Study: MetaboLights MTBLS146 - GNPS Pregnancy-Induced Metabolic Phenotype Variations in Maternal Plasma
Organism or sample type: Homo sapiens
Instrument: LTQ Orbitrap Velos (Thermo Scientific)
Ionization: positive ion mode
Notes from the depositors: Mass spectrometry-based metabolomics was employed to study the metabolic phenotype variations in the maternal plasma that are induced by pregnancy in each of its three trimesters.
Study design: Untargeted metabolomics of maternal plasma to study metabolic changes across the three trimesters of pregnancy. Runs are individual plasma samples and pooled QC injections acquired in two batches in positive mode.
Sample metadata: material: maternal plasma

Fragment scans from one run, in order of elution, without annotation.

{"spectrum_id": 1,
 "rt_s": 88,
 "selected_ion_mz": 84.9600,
 "mzs": [57.0832,66.9659,73.1046,71.0329,59.0586],
 "intensities": [100,67,13,7,6]}

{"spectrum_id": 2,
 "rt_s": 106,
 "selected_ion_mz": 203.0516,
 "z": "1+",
 "mzs": [143.0437,82.9996,81.0416,185.0665,129.1490,157.1495,113.0424,171.1355,135.0149,173.1304,132.1322],
 "intensities": [100,34,27,19,13,9,6,3,2,2,2]}

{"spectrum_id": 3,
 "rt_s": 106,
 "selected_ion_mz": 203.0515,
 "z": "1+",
 "mzs": [143.0247,81.0230,185.0344,83.0325,113.0736,144.9964,175.1276],
 "intensities": [100,24,19,15,5,2,1]}

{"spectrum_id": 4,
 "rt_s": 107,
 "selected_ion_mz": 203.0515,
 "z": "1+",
 "mzs": [143.0462,185.1719,83.0407,130.1542,113.1423,157.1576],
 "intensities": [100,14,11,5,5,2]}

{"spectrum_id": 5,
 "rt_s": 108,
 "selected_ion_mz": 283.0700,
 "mzs": [239.0411,152.9414,214.8463,217.0940,219.1258,224.9029,244.9043,222.9357,246.8724,141.0042,164.9959,239.9596,265.1885,157.0909,251.1953,237.0464,96.9208,206.9303],
 "intensities": [100,37,26,17,16,14,12,10,10,5,4,4,4,3,2,1,1,1]}

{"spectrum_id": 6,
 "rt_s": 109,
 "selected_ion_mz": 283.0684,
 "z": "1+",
 "mzs": [239.1021,152.9566,217.2333,214.9590,219.1581,224.8568,245.0027,222.9439,246.9388,240.1085,141.0174,253.0165,251.2148,265.1523,201.1725,164.9340,207.0711,220.1535],
 "intensities": [100,37,18,16,15,12,9,9,8,7,4,3,2,2,2,2,1,1]}

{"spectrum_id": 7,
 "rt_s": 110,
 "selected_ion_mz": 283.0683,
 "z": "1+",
 "mzs": [239.0779,152.9803,217.1410,219.1664,214.8485,240.1377,224.9666,244.8992,222.8970,247.1185,141.0209,157.1578,165.0342,207.1468,220.2053,251.1613,265.1808,236.9373],
 "intensities": [100,32,11,11,10,8,8,5,5,5,4,3,3,3,2,2,2,1]}

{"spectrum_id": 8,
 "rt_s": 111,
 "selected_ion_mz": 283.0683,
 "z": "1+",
 "mzs": [239.0725,152.9369,214.8953,217.1704,219.1293,246.8918,244.9210,223.0274,224.9213,265.1881,240.0984,251.1515,165.0407,141.0218,237.2724,157.1718,207.0396,240.7640],
 "intensities": [100,34,12,9,8,8,7,6,5,5,4,4,4,3,3,2,2,2]}

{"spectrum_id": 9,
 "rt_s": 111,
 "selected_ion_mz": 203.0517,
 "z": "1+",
 "mzs": [143.0451,185.1293,83.0852,175.1625,113.0289],
 "intensities": [100,46,12,7,3]}

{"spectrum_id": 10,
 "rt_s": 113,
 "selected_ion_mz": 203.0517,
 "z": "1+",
 "mzs": [143.1601,185.1104,175.1372,146.0152,130.0964,144.9165,113.0939,143.8398],
 "intensities": [100,56,22,20,7,5,5,1]}

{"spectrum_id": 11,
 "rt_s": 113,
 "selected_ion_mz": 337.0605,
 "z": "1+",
 "mzs": [203.1071,247.0971,204.0346,217.0763,279.1062,175.0632,233.0799,291.0723,293.1481,221.0919,132.0304,138.1607,275.0773,146.0506,277.0320,178.0249,160.1454,235.0597],
 "intensities": [100,89,69,63,60,23,18,13,12,11,8,8,5,5,5,4,3,3]}

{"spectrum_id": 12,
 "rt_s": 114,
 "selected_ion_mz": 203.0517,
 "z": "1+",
 "mzs": [143.0465,185.0043,82.9953,159.2046,113.0525,175.0754,161.1973,157.9245,120.9935],
 "intensities": [100,92,16,12,10,6,5,3,2]}
